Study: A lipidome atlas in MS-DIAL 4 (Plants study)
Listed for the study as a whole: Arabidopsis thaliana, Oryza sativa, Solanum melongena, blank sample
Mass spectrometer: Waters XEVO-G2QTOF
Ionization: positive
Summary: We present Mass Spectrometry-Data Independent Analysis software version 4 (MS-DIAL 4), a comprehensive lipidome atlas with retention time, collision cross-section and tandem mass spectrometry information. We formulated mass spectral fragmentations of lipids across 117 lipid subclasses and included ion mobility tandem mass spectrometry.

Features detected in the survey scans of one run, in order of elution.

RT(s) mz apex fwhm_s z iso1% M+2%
303 599.4441 3.8e2 3 - - -
303 430.3744 1.9e3 5 - - -
303 636.5182 1.3e3 3 1 50 -
303 783.5732 9.5e2 3 - - -
303 598.4539 6.8e2 8 - - -
303 775.6047 5.2e2 4 - - -
303 151.0969 5.1e2 52 - - -
303 549.4832 4.1e2 3 - - -
303 871.6504 3.5e2 10 - - -
303 765.5288 3.5e2 5 - - -
303 625.5120 3.4e2 9 - - -
303 759.5706 2.5e3 10 - - -
303 776.6241 1.3e3 6 - - -
303 831.6916 1.1e3 7 - - -
303 794.5684 1.1e3 2 1 37 -
303 570.5292 9.6e2 4 - - -
303 228.1977 5.6e2 5 - - -
303 111.0918 5.4e2 14 - - -
303 578.5196 4.2e2 9 - - -
303 846.6715 3.1e2 3 - - -
304 392.2856 2.1e3 63 - - -
304 762.6214 2.1e3 8 - - -
304 551.4217 1.8e3 12 - - -
304 785.5942 1.4e3 13 - - -
304 832.6684 1.2e3 7 - - -
304 668.6079 4.9e2 4 - - -
304 872.6754 4.5e2 8 - - -
306 188.9588 1.1e3 55 - - -
306 748.6519 1.1e3 7 1 45 -
306 713.4915 7.0e2 9 - - -
306 797.5599 6.4e2 7 - - -
308 726.6200 1.5e3 7 - - -
308 598.4414 1.2e3 11 - - -
308 617.4996 1.1e3 9 - - -
308 681.5919 1.1e3 7 - - -
308 592.5236 9.6e2 9 - - -
308 844.6424 6.2e2 10 - - -
308 727.6145 5.3e2 7 - - -
308 338.3408 4.2e2 9 - - -
309 624.5524 2.7e3 8 1 49 -
309 557.4554 1.4e3 8 - - -
309 562.5232 9.9e2 10 - - -
309 868.6391 7.9e2 14 - - -
309 167.0318 5.2e2 13 - - -
311 841.6441 1.2e3 11 - - -
311 619.5333 1.2e3 23 - - -
313 865.5237 1.7e3 8 - - -
313 866.5089 5.9e2 6 - - -
316 1574.1525 2.6e3 5 - - -
318 953.5946 2.8e3 8 - - -
318 896.8840 2.4e3 5 - - -
318 1342.8085 1.5e3 5 - - -
318 981.5256 1.0e3 8 - - -
318 601.5153 9.6e2 11 - - -
319 910.5215 1.4e3 10 - - -
319 892.2708 4.7e2 8 - - -
319 598.4535 4.1e2 11 - - -
321 1215.8180 8.3e2 9 - - -
323 780.5516 1.7e3 29 - - -
323 873.5706 1.4e3 8 - - -
323 712.4916 9.2e2 15 - - -
323 429.3717 6.8e2 14 - - -
323 816.6417 6.6e2 12 - - -
325 800.6518 2.6e3 8 - - -
325 758.5655 2.2e3 56 - - -
325 554.5123 2.0e3 12 - - -
325 756.5525 1.9e3 35 - - -
325 854.6637 1.8e3 13 - - -
325 367.3354 1.6e3 14 - - -
325 568.4212 7.6e2 10 - - -
327 552.5025 1.8e3 10 - - -
327 597.4538 1.2e3 12 - - -
327 748.6108 1.2e3 10 - - -
327 784.5331 5.4e2 18 - - -
329 994.7683 1.5e3 6 - - -
329 1021.6575 1.0e3 8 - - -
329 783.5727 6.4e2 14 - - -
329 553.5130 6.2e2 6 - - -
329 781.5417 5.2e2 18 - - -
331 597.4725 1.0e3 19 - - -
331 760.5791 9.7e2 10 - - -
331 643.5060 8.4e2 10 - - -
331 855.7091 7.1e2 9 - - -
331 339.2981 6.9e2 17 - - -
331 848.5940 6.4e2 10 - - -
331 167.0364 5.4e2 26 - - -
331 681.6134 2.8e2 18 - - -
333 1019.7777 1.7e3 13 1 90 -
333 903.5653 1.7e3 8 - - -
333 810.6914 9.7e2 10 - - -
333 900.7377 5.8e2 14 - - -
333 908.5143 5.2e2 12 - - -
335 951.5967 2.4e3 8 - - -
335 424.7904 1.4e3 24 2 67 -
335 690.5220 7.8e2 16 - - -
338 915.5200 2.1e3 6 - - -
338 550.4174 1.3e3 6 - - -
338 784.5709 9.4e2 28 - - -
339 669.5426 2.4e3 10 - - -
339 907.5342 1.2e3 17 - - -
339 228.1975 4.2e2 21 - - -
339 103.1125 3.2e2 15 - - -
341 551.4194 2.5e3 31 - - -
341 603.5398 2.2e3 17 1 47 -
341 706.6275 1.9e3 8 - - -
341 757.5499 9.6e2 35 - - -
341 688.5005 7.5e2 32 - - -
341 780.6584 6.6e2 14 - - -
343 705.6071 2.7e3 11 - - -
343 999.7434 2.1e3 6 - - -
343 630.5526 1.6e3 8 - - -
343 714.5046 1.4e3 36 - - -
343 861.6441 1.3e3 11 - - -
343 782.5522 1.0e3 10 - - -
343 631.5681 9.7e2 13 - - -
343 764.5381 7.5e2 32 - - -
343 648.5524 6.5e2 11 - - -
346 392.2855 2.2e3 49 - - -
346 147.9309 1.5e3 38 - - -
346 678.6251 1.1e3 11 - - -
346 883.6281 5.1e2 12 - - -
346 251.1801 5.0e2 13 - - -
346 882.6428 4.4e2 11 - - -
346 371.3160 3.8e2 10 - - -
346 612.4983 3.3e2 11 - - -
346 897.7242 2.8e2 14 - - -
347 840.6467 2.2e3 6 - - -
347 910.6733 9.0e2 10 - - -
347 690.4950 8.5e2 30 - - -
347 786.5756 4.9e2 15 - - -
347 921.7152 4.4e2 7 - - -
349 710.6607 2.4e3 10 1 52 -
349 896.6709 2.2e3 11 - - -
349 407.3661 1.5e3 6 - - -
349 804.6696 1.3e3 20 - - -
349 878.7188 8.6e2 9 - - -
349 759.5710 8.4e2 38 - - -
349 1192.8437 6.8e2 5 - - -
349 419.3147 6.4e2 42 - - -
349 782.6587 6.0e2 17 - - -
349 167.0338 4.9e2 11 - - -
349 871.4735 4.4e2 15 - - -
349 625.5646 3.4e2 9 - - -
350 627.5709 1.8e3 12 - - -
350 425.7999 1.6e3 20 2 57 -
350 449.3395 1.4e3 17 - - -
350 190.9624 1.2e3 10 - - -
350 615.5718 1.2e3 7 - - -
350 783.6475 5.0e2 17 - - -
350 409.3831 4.8e2 10 - - -
352 450.3473 1.1e3 9 - - -
352 992.6086 6.6e2 20 - - -
352 597.4630 5.5e2 26 - - -
352 195.1242 4.1e2 22 - - -
352 799.5401 3.0e2 10 - - -
354 170.1289 1.9e3 85 - - -
354 778.5327 1.4e3 40 - - -
354 689.4950 4.8e2 30 - - -
354 783.5659 4.5e2 18 - - -
355 614.5691 2.6e3 8 - - -
355 582.5490 1.3e3 7 - - -
355 874.5666 1.0e3 15 - - -
355 778.5207 9.6e2 12 - - -
355 710.4630 5.9e2 8 - - -
356 680.6437 7.8e2 5 - - -
356 715.5126 6.8e2 18 - - -
356 781.5557 5.1e2 14 - - -
356 396.3729 5.0e2 5 - - -
357 579.5340 1.2e3 11 - - -
357 645.5395 9.1e2 7 - - -
357 851.6099 7.0e2 13 - - -
357 861.0678 5.3e2 12 - - -
357 826.6746 3.3e2 8 - - -
359 535.4280 1.8e3 16 - - -
359 279.1590 1.1e3 28 - - -
359 901.5429 1.0e3 8 - - -
359 694.6504 9.8e2 12 - - -
359 671.5615 9.6e2 12 - - -
359 707.6137 9.5e2 8 - - -
359 669.6030 7.2e2 10 - - -
359 680.5950 6.7e2 7 - - -
359 914.7253 5.6e2 16 - - -
359 909.7382 5.0e2 11 - - -
359 863.6397 4.7e2 7 - - -
359 896.5285 3.6e2 13 - - -
361 855.6654 1.7e3 9 - - -
361 690.5078 1.1e3 30 - - -
361 397.3829 8.5e2 6 - - -
361 425.2912 6.3e2 11 - - -
361 228.1973 5.6e2 11 - - -
361 167.0377 4.0e2 16 - - -
363 606.5431 1.7e3 13 - - -
363 560.4692 1.2e3 15 - - -
363 780.5745 6.1e2 19 - - -
363 897.6966 6.0e2 20 - - -
363 413.8016 5.9e2 35 - - -
363 1033.8350 3.7e2 16 - - -
365 814.6539 1.3e3 11 - - -
365 688.4903 1.0e3 43 - - -
365 710.4754 6.6e2 50 - - -
368 587.5029 2.3e3 8 - - -
368 872.1172 1.6e3 8 - - -
368 871.0051 1.1e3 14 - - -
368 715.5048 8.6e2 12 1 54 -
368 363.2657 6.7e2 12 - - -
369 909.5325 1.2e3 16 - - -
369 877.5731 1.0e3 19 - - -
369 896.5620 7.6e2 16 - - -
369 863.6686 3.4e2 18 - - -
371 1056.8016 2.6e3 10 - - -
371 756.5566 1.9e3 39 1 35 -
371 907.5234 1.2e3 24 - - -
371 759.5764 6.6e2 10 - - -
371 171.1518 6.4e2 17 - - -
371 787.6053 5.3e2 12 - - -
371 784.5373 4.5e2 28 - - -
373 765.6202 2.6e3 14 1 40 -
373 598.5232 2.1e3 12 - - -
373 712.4886 1.7e3 42 - - -
373 690.5158 9.3e2 18 - - -
373 815.6731 6.6e2 16 - - -
373 691.5074 6.2e2 21 - - -
375 165.1277 2.5e3 9 - - -
375 854.6734 2.3e3 11 - - -
375 839.6639 1.0e3 18 - - -
375 619.5887 6.0e2 14 - - -
377 555.4421 1.1e3 7 - - -
377 927.7671 8.9e2 7 - - -
377 720.6200 8.6e2 15 - - -
377 593.2860 7.7e2 7 - - -
377 760.5772 5.1e2 19 - - -
380 895.5527 2.7e3 19 - - -
380 871.3360 2.1e3 8 - - -
380 908.5251 1.4e3 15 - - -
380 714.5122 1.3e3 25 1 53 -
380 978.7654 1.2e3 13 - - -
380 427.3898 1.0e3 30 - - -
380 199.1734 5.0e2 13 - - -
382 764.5305 2.7e3 15 - - -
382 552.5543 1.4e3 12 - - -
382 427.3788 1.3e3 32 - - -
382 692.6123 1.1e3 10 - - -
382 716.5384 8.7e2 17 - - -
382 831.6665 6.6e2 14 - - -
382 872.9679 4.2e2 10 - - -
382 171.1319 3.1e2 15 - - -
384 1067.0501 1.7e3 6 - - -
384 425.3771 1.2e3 15 - - -
384 1036.7436 6.6e2 6 - - -
384 407.3670 6.5e2 12 - - -
384 870.7206 5.3e2 12 - - -
385 748.6140 1.9e3 6 - - -
385 643.6017 1.4e3 10 - - -
385 688.4794 8.6e2 15 - - -
385 191.1777 6.3e2 17 - - -
385 654.5804 5.1e2 10 - - -
385 786.6054 4.4e2 24 - - -
385 553.3672 3.8e2 23 - - -
386 909.7314 2.3e3 6 - - -
386 700.6001 1.8e3 9 - - -
386 698.6404 5.1e2 10 - - -
388 1056.8074 2.7e3 8 1 76 31
388 701.6074 2.1e3 6 - - -
388 893.5343 1.7e3 20 - - -
388 780.5354 1.0e3 17 - - -
388 151.0969 7.1e2 17 - - -
388 449.3356 6.8e2 23 - - -
388 873.7265 3.8e2 14 - - -
390 724.6774 1.7e3 8 1 34 -
390 633.5782 7.4e2 13 - - -
390 699.5886 5.5e2 16 - - -
390 111.1173 5.1e2 8 - - -
392 696.6437 2.2e3 12 - - -
392 846.7142 2.1e3 14 1 73 -
392 621.5900 1.0e3 11 - - -
392 581.4310 9.4e2 19 - - -
392 722.6565 7.2e2 13 - - -
392 167.0330 5.9e2 45 - - -
392 719.5970 5.8e2 12 - - -
392 371.3132 4.2e2 19 - - -
392 652.6010 2.9e2 15 - - -
394 678.5838 2.7e3 6 - - -
394 565.5524 1.7e3 10 - - -
394 582.5787 1.3e3 10 - - -
394 736.6182 1.1e3 9 1 32 -
394 1461.9374 5.3e2 6 - - -
395 587.5000 2.4e3 6 - - -
395 780.6338 2.3e3 12 1 57 -
395 647.5908 1.7e3 10 - - -
395 723.6462 1.0e3 7 - - -
395 908.5200 5.1e2 16 - - -
395 413.8002 4.3e2 11 - - -
395 428.3847 4.0e2 15 - - -
395 234.0546 4.0e2 10 - - -
395 682.6444 3.6e2 12 - - -
396 573.5253 2.2e3 6 - - -
396 720.6478 1.6e3 7 - - -
396 828.7325 9.0e2 26 - - -
396 829.7301 8.0e2 13 - - -
396 823.6775 6.6e2 13 - - -
396 419.3184 6.2e2 22 - - -
396 914.7818 5.6e2 12 - - -
396 757.5496 5.0e2 16 - - -
396 763.6746 4.1e2 6 - - -
396 886.5481 3.9e2 13 - - -
396 936.7518 2.9e2 11 - - -
398 894.5536 2.0e3 7 - - -
398 828.7124 9.6e2 15 - - -
398 892.5310 7.8e2 30 - - -
398 551.4194 5.8e2 20 - - -
398 801.6000 4.9e2 6 - - -
398 393.2928 4.6e2 8 - - -
398 871.4224 4.1e2 9 - - -
399 1095.0104 1.4e3 4 - - -
399 780.5627 9.2e2 9 1 50 -
399 1468.9263 7.8e2 10 - - -
399 1074.8517 4.1e2 9 - - -
399 898.7246 3.9e2 11 - - -
399 393.2870 3.8e2 9 - - -
399 553.5209 2.8e2 6 - - -
400 592.5615 1.7e3 10 - - -
400 631.5652 5.7e2 9 - - -
400 734.6293 3.5e2 6 - - -
401 630.5811 2.7e3 8 1 52 -
401 756.5439 1.2e3 24 - - -
401 885.7375 8.8e2 6 - - -
401 885.5450 6.8e2 10 - - -
401 658.6175 6.1e2 10 - - -
401 800.6119 4.2e2 12 - - -
402 940.7978 8.8e2 11 - - -
402 397.3805 6.9e2 5 - - -
402 941.8175 5.5e2 5 - - -
402 444.4144 3.0e2 8 - - -
402 850.7296 2.8e2 10 - - -
403 893.5463 1.5e3 6 - - -
403 1034.8491 1.2e3 19 - - -
403 708.6449 7.8e2 9 - - -
403 1058.8218 7.0e2 11 - - -
403 1100.8733 5.4e2 7 - - -
403 403.7649 4.3e2 4 - - -
404 910.7476 2.7e3 7 1 79 -
404 739.6942 9.7e2 5 - - -
404 888.7713 7.8e2 5 1 45 -
404 171.1480 7.7e2 35 - - -
404 151.0970 6.3e2 5 - - -
404 798.6425 5.1e2 7 - - -
404 938.7594 2.9e2 9 - - -
405 708.6848 2.7e3 7 - - -
405 887.7590 8.1e2 5 - - -
405 103.1129 5.3e2 19 - - -
405 195.1231 4.9e2 5 - - -
405 929.6224 3.6e2 7 - - -
405 646.6125 1.9e3 8 - - -
405 886.7427 1.4e3 3 - - -
405 190.9558 1.3e3 7 - - -
405 764.5353 4.5e2 7 - - -
405 713.4918 4.0e2 17 - - -
405 705.6231 3.9e2 4 - - -
405 710.4657 3.8e2 20 - - -
406 621.6191 2.1e3 8 - - -
406 129.1034 8.6e2 17 - - -
406 710.4758 7.3e2 6 - - -
406 765.6212 6.9e2 8 - - -
406 251.1895 6.7e2 7 - - -
406 870.6995 5.1e2 7 - - -
406 929.7784 4.9e2 6 - - -
406 661.6093 4.3e2 11 - - -
407 609.5222 1.9e3 7 - - -
407 626.5529 1.6e3 7 - - -
407 640.6297 1.3e3 6 - - -
407 690.5100 8.6e2 13 - - -
407 568.4306 8.5e2 4 - - -
407 228.1956 6.6e2 34 - - -
407 924.7316 4.1e2 11 - - -
407 543.4827 4.0e2 11 - - -
407 424.7918 2.9e2 9 - - -
408 1464.9842 2.3e3 15 1 103 -
408 638.6351 2.0e3 7 - - -
408 553.4411 1.6e3 18 - - -
408 640.6099 1.3e3 7 - - -
408 710.6397 1.1e3 5 - - -
408 778.5501 5.0e2 7 - - -
408 715.5232 4.9e2 11 - - -
408 610.6159 4.7e2 7 - - -
408 724.6300 4.4e2 5 - - -
408 205.0842 3.3e2 8 - - -
409 628.5873 2.3e3 8 - - -
409 190.9587 1.4e3 52 - - -
409 628.5558 1.1e3 10 - - -
409 726.6496 1.0e3 8 - - -
409 641.6234 9.8e2 7 - - -
409 721.6534 9.0e2 5 - - -
409 712.6737 8.0e2 6 - - -
409 710.6610 6.1e2 8 - - -
409 1469.9359 5.2e2 6 - - -
409 784.6027 4.4e2 7 - - -
410 622.6168 1.3e3 9 - - -
410 241.1986 3.2e2 7 - - -
411 188.9586 1.4e3 65 - - -
411 720.6613 1.1e3 11 - - -
